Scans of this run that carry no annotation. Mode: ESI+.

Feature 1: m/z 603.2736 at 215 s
227.0609, int 210
245.0715, int 449
263.0827, int 561
264.0866, int 72
415.1677, int 999
416.1706, int 219
417.1748, int 40
433.1765, int 54

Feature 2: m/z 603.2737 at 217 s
123.0417, int 46
124.0758, int 66
133.0652, int 47
227.0614, int 202
245.0704, int 442
263.0826, int 701
264.0840, int 63
281.0894, int 49
299.1344, int 54
317.1248, int 45
341.1522, int 45
415.1659, int 999
416.1666, int 301
417.1687, int 67
419.1641, int 67
433.1723, int 82

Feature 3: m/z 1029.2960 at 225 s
369.0701, int 288
370.0686, int 69
375.0845, int 57
387.0793, int 999
388.0853, int 168
699.1784, int 828
700.1856, int 299
701.1914, int 54

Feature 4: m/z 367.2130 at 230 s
84.0804, int 72
123.0436, int 97
132.0798, int 71
139.0764, int 89
159.1185, int 69
166.0857, int 71
219.1126, int 73
282.1591, int 72
348.1792, int 126
349.2044, int 133
365.1975, int 187
367.2099, int 999

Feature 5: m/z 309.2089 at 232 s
81.0715, int 73
92.0503, int 86
95.0866, int 41
105.0721, int 50
108.0446, int 240
121.0659, int 45
121.1038, int 48
145.1013, int 42
154.0630, int 84
155.0680, int 53
156.0135, int 397
156.0786, int 999
157.0796, int 69
173.0615, int 94
218.0245, int 96
230.0813, int 59
245.1077, int 101
291.1972, int 41

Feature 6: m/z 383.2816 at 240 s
81.0694, int 22
91.0545, int 24
107.0534, int 23
111.0470, int 22
119.0852, int 21
137.0568, int 20
147.0453, int 59
148.0797, int 21
159.0907, int 24
164.0728, int 24
179.1071, int 26
181.0838, int 69
225.0859, int 23
239.0847, int 22
251.1000, int 23
277.1087, int 44
320.1899, int 21
365.2688, int 68
366.2761, int 29
367.1852, int 26
381.1906, int 72
381.2660, int 52
383.2806, int 999

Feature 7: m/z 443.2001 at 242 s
100.0757, int 42
101.0621, int 57
112.0768, int 87
118.0867, int 60
125.0972, int 40
135.0815, int 57
142.0893, int 134
160.0965, int 219
161.1020, int 46
177.0546, int 53
178.0577, int 45
203.0589, int 54
223.0676, int 220
241.0782, int 587
242.0805, int 46
258.1739, int 55
259.0884, int 999
260.0895, int 109
261.0930, int 45
277.1001, int 926
278.1011, int 143
302.1967, int 115
372.2420, int 66
440.2921, int 59
441.2475, int 59
443.1965, int 79

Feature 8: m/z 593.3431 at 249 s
89.0632, int 85
124.0773, int 84
133.0868, int 73
137.0607, int 58
166.0894, int 126
177.1107, int 51
180.1034, int 84
244.1232, int 49
251.1892, int 54
262.1317, int 146
263.1373, int 49
264.1128, int 52
285.1573, int 49
286.1370, int 60
297.1227, int 52
309.1666, int 60
327.1329, int 52
339.1458, int 51
343.1714, int 244
344.1748, int 324
345.1860, int 818
346.1917, int 201
347.1875, int 59
365.1953, int 58
367.2132, int 185
422.2426, int 61
450.1936, int 51
466.2379, int 52
468.2544, int 934
469.2611, int 276
470.2672, int 479
471.2722, int 181
472.2770, int 76
590.3104, int 62
591.3224, int 105
593.3419, int 999

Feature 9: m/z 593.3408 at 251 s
343.1707, int 370
344.1775, int 999
345.1811, int 271
468.2563, int 247
469.2627, int 208
470.2678, int 97
593.3400, int 363

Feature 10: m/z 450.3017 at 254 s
82.0657, int 17
93.0464, int 20
93.0698, int 17
95.0596, int 35
95.0857, int 18
110.0729, int 352
111.0763, int 32
112.0885, int 19
121.1015, int 19
123.0838, int 28
126.0909, int 18
136.0620, int 27
139.0530, int 23
143.0845, int 24
145.1037, int 21
149.0612, int 25
156.0797, int 291
159.0904, int 18
160.0986, int 21
237.1158, int 19
242.1220, int 21
306.2108, int 20
321.1369, int 18
335.1422, int 18
347.1726, int 17
348.1802, int 17
388.1093, int 20
404.2978, int 326
405.2371, int 18
405.3034, int 82
406.3026, int 46
432.2979, int 30
433.2820, int 25
447.2432, int 21
448.2744, int 32
450.3008, int 999

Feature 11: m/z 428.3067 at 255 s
118.0877, int 999
119.0925, int 61
126.0949, int 47
144.1048, int 183
145.0293, int 51
147.0473, int 60
177.0565, int 97
270.2098, int 86
383.1821, int 58
410.2978, int 49
411.3355, int 56
428.3076, int 64

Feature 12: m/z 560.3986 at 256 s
114.0923, int 46
143.1207, int 64
157.1381, int 53
298.2433, int 180
320.2234, int 42
411.3292, int 999
412.3299, int 291
430.2899, int 102
506.3622, int 369
507.3710, int 105
542.3837, int 65
560.3954, int 365

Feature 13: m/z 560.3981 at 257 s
143.1178, int 46
298.2438, int 186
299.2455, int 43
320.2184, int 47
381.2128, int 44
393.3168, int 48
411.3293, int 999
412.2713, int 53
412.3309, int 244
428.3533, int 53
430.2846, int 140
506.3683, int 356
507.3657, int 132
560.3991, int 317

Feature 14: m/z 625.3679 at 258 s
468.2545, int 44
477.9922, int 45
540.0130, int 133
558.0241, int 45
593.3411, int 47
622.0365, int 999
623.0391, int 264

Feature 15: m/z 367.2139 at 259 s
81.0705, int 34
93.0732, int 44
109.1009, int 48
134.1007, int 37
139.0770, int 41
143.0872, int 34
159.1221, int 31
162.0940, int 30
176.1138, int 39
180.1048, int 87
211.1034, int 30
277.1429, int 50
332.2275, int 51
349.2004, int 66
350.2090, int 44
365.1963, int 232
367.2141, int 999

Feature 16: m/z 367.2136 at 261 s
107.0889, int 24
123.0437, int 34
123.0805, int 24
148.1238, int 16
149.0910, int 15
151.0784, int 21
181.0872, int 15
191.0762, int 17
221.0655, int 16
223.0918, int 16
237.1117, int 15
279.0994, int 18
322.2393, int 19
346.2399, int 18
349.2014, int 23
365.1981, int 186
367.2132, int 999

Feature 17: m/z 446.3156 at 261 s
84.0853, int 50
114.0937, int 70
123.0438, int 112
133.0668, int 79
133.1038, int 107
134.0255, int 57
136.0647, int 135
137.0479, int 77
137.0628, int 88
139.1174, int 75
142.0878, int 295
156.0764, int 49
160.0983, int 999
161.1026, int 192
175.0775, int 55
185.1365, int 55
185.1695, int 63
224.1733, int 62
229.1358, int 49
242.1777, int 93
332.2139, int 200
402.2758, int 91
404.2992, int 49
443.3728, int 148
444.3074, int 59
444.3772, int 109

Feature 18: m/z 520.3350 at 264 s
123.0413, int 36
133.0838, int 47
133.1033, int 42
149.0605, int 47
175.1140, int 39
177.1217, int 46
199.1837, int 47
203.1110, int 39
210.1151, int 38
247.1321, int 44
255.0907, int 43
273.1035, int 45
291.1230, int 54
295.1520, int 45
301.1454, int 48
315.2194, int 48
329.1251, int 37
343.0847, int 38
377.1601, int 36
384.2597, int 52
400.2643, int 39
420.2804, int 38
486.2453, int 46
517.2979, int 73
518.3176, int 67
520.3334, int 999

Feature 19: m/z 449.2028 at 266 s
84.0816, int 70
95.0494, int 79
105.0709, int 148
107.0529, int 157
110.0715, int 226
121.1036, int 57
133.0667, int 999
134.0655, int 75
136.0626, int 136
145.0677, int 175
146.0683, int 59
147.0823, int 158
156.0765, int 159
159.1195, int 69
160.0975, int 95
166.0887, int 54
177.0546, int 64
219.1064, int 79
224.1753, int 54
239.1110, int 163
261.1475, int 54
263.1128, int 54
271.0998, int 55
273.1071, int 57
275.1172, int 91
291.1152, int 100
404.2931, int 54
406.3071, int 67
415.1590, int 64
446.2565, int 75
446.2938, int 91
447.2281, int 117
447.2889, int 135

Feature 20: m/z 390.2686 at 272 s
101.0606, int 71
113.0631, int 47
136.0834, int 39
147.0831, int 33
164.1159, int 31
171.1197, int 33
239.0907, int 30
272.2060, int 467
273.2086, int 106
274.2173, int 29
290.2186, int 242
291.2216, int 33
292.2241, int 61
371.2198, int 33
390.2698, int 999

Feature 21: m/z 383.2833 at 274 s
93.0709, int 57
95.0879, int 71
107.0471, int 53
123.0425, int 53
130.0911, int 51
134.1032, int 53
309.1758, int 53
365.2628, int 94
381.2663, int 291
383.2835, int 999

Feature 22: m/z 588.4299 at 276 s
142.1235, int 41
181.0849, int 41
185.1647, int 103
197.0775, int 46
251.1875, int 40
295.1150, int 41
298.2401, int 249
299.1771, int 49
299.2468, int 50
327.1382, int 53
343.1338, int 43
406.2166, int 59
430.2877, int 128
439.3598, int 999
440.3625, int 280
450.2177, int 44
451.2087, int 45
456.3900, int 60
464.2256, int 313
465.2326, int 407
466.2335, int 178
534.3985, int 335
535.3987, int 130
570.4154, int 45
586.3557, int 96
588.4284, int 426

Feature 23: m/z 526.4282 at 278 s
81.0706, int 16
105.0717, int 16
114.0940, int 80
121.1035, int 19
123.0466, int 22
123.0797, int 24
123.1230, int 23
140.1466, int 29
145.1019, int 17
157.1004, int 17
163.1144, int 27
166.0892, int 24
175.0938, int 17
182.0950, int 19
199.1832, int 135
209.1296, int 20
216.2102, int 56
281.1418, int 26
309.1708, int 22
322.1314, int 16
331.0873, int 65
332.0921, int 37
335.1599, int 17
335.2360, int 19
357.1484, int 17
363.1654, int 18
413.3386, int 17
452.2112, int 22
467.3927, int 92
468.3902, int 57
473.2898, int 17
524.3578, int 22
524.4091, int 25
526.4272, int 999

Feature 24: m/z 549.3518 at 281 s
84.0811, int 116
137.0597, int 63
137.0971, int 53
146.0597, int 56
151.0795, int 68
190.0977, int 60
210.1203, int 54
228.1654, int 55
237.0984, int 55
253.1469, int 80
275.2060, int 57
287.1162, int 53
299.1794, int 337
300.1862, int 999
301.1931, int 181
302.1942, int 69
305.1299, int 72
309.1154, int 55
312.1508, int 55
319.1511, int 70
320.2257, int 54
321.1260, int 54
321.1857, int 100
323.1542, int 60
339.1739, int 54
344.1790, int 68
363.1028, int 53
382.2443, int 111
424.2627, int 143
425.2770, int 156
426.2723, int 83
501.3354, int 56
534.3350, int 66
547.2662, int 60
547.3475, int 273
549.3468, int 400

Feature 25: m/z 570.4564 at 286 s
114.0942, int 16
123.0444, int 27
142.1251, int 90
177.0922, int 16
197.0800, int 21
199.1835, int 34
227.1796, int 16
227.2147, int 82
244.2420, int 186
245.2414, int 23
255.1871, int 27
263.1292, int 18
275.2012, int 18
286.2487, int 22
291.1982, int 19
309.1357, int 16
314.2494, int 115
315.2540, int 17
465.3660, int 41
466.3861, int 33
483.4030, int 27
509.4474, int 16
510.4688, int 19
534.4308, int 21
552.3775, int 16
552.4457, int 384
553.4456, int 142
554.4524, int 36
568.3361, int 49
570.4558, int 999

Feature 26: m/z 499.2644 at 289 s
231.0889, int 47
251.0996, int 87
269.1087, int 352
270.1165, int 77
287.1197, int 579
288.1245, int 105
305.1325, int 999
306.1334, int 85
323.1413, int 64
368.2561, int 46
386.2752, int 120
499.2624, int 127

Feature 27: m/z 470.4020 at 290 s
156.1407, int 176
230.2256, int 65
280.2347, int 46
298.2422, int 999
299.2462, int 212
369.3153, int 62
452.3938, int 58
453.3761, int 575
454.3779, int 138
470.4018, int 711

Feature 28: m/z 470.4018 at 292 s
156.1409, int 157
230.2251, int 60
298.2424, int 999
299.2461, int 171
369.3129, int 67
452.3907, int 40
453.3755, int 544
454.3812, int 179
470.4003, int 572

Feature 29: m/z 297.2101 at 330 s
85.0306, int 52
105.0718, int 148
107.0895, int 63
123.0835, int 70
133.0668, int 999
134.0685, int 100
139.0777, int 129
177.1294, int 58
237.1125, int 66
279.1971, int 67

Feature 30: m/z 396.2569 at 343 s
109.0660, int 58
155.0122, int 74
224.2408, int 999
225.2431, int 128
242.2508, int 164
396.2581, int 81

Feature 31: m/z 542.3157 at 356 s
115.0750, int 40
121.1044, int 43
122.0612, int 508
123.0437, int 85
123.0670, int 68
137.0594, int 63
140.0714, int 115
158.0835, int 999
159.0881, int 71
169.0880, int 50
176.0938, int 249
181.0888, int 42
193.0912, int 41
202.0265, int 44
209.0816, int 61
220.0393, int 403
235.1365, int 95
256.2646, int 42
276.0665, int 237
277.0714, int 51
309.1729, int 57
311.1484, int 56
369.2034, int 41
417.2291, int 48
470.2670, int 42
488.2854, int 532
489.2809, int 90
539.2606, int 53
540.3019, int 45

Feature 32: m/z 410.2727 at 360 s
98.9839, int 41
155.0129, int 95
238.2560, int 999
239.2618, int 179
256.2660, int 301
257.2730, int 53

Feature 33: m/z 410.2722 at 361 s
84.0818, int 43
155.0142, int 61
238.2559, int 999
239.2600, int 137
256.2664, int 251
257.2684, int 52
336.2347, int 48

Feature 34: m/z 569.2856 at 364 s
81.0708, int 45
122.0623, int 75
123.0438, int 63
125.0965, int 45
137.0618, int 64
158.0859, int 66
175.0216, int 42
176.0945, int 60
181.0830, int 57
195.1035, int 47
221.1201, int 51
239.1461, int 45
299.2629, int 109
395.1789, int 65
509.2640, int 97
510.2723, int 95
541.2757, int 60
567.2641, int 76
567.3678, int 50
569.2852, int 999

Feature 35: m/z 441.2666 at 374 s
93.0732, int 43
97.0677, int 51
98.9855, int 466
123.0439, int 110
133.1015, int 78
155.0134, int 999
173.0234, int 52
174.0248, int 41
175.1509, int 58
211.0658, int 54
229.0483, int 54
279.1734, int 43
299.2615, int 97
333.1693, int 46
355.1945, int 52
383.1940, int 59
439.2460, int 54

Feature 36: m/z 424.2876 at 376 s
155.0126, int 65
179.0675, int 45
237.1112, int 44
252.2717, int 999
253.2725, int 172
270.2843, int 277
271.2837, int 56
350.2481, int 107
406.2780, int 52

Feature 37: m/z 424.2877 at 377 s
84.0815, int 49
98.9845, int 47
123.0429, int 46
155.0110, int 56
237.1164, int 70
252.2717, int 999
253.2749, int 119
270.2826, int 193
271.2864, int 43
350.2421, int 56
406.2761, int 52
424.2916, int 66

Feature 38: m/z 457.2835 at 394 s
98.9856, int 106
123.0440, int 17
137.0618, int 21
155.0123, int 336
156.0164, int 16
173.0245, int 14
185.1376, int 18
193.0855, int 16
237.1089, int 14
313.1665, int 24
455.2354, int 16
457.2834, int 999

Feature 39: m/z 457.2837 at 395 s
95.0876, int 19
98.9849, int 73
123.0799, int 11
123.1202, int 10
133.1032, int 17
137.0636, int 14
149.0978, int 20
155.0106, int 169
171.1243, int 9
173.0217, int 10
209.0772, int 10
295.1533, int 13
297.1327, int 10
313.1676, int 24
313.2755, int 9
314.1606, int 9
397.2082, int 12
455.3214, int 72
457.2830, int 999

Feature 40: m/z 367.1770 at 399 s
121.1020, int 57
123.0826, int 67
179.0696, int 94
181.0866, int 42
237.1108, int 82
347.2635, int 154
348.2662, int 91
365.1417, int 49
365.2745, int 999

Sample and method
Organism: Ceratotherium simum simum
Mass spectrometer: maXis
Study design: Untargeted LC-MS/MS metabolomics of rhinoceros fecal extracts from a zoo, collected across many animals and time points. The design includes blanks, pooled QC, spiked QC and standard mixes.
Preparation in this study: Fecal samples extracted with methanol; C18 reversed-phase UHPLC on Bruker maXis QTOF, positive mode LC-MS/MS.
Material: feces
Method: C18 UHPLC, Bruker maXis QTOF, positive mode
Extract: methanol
Project: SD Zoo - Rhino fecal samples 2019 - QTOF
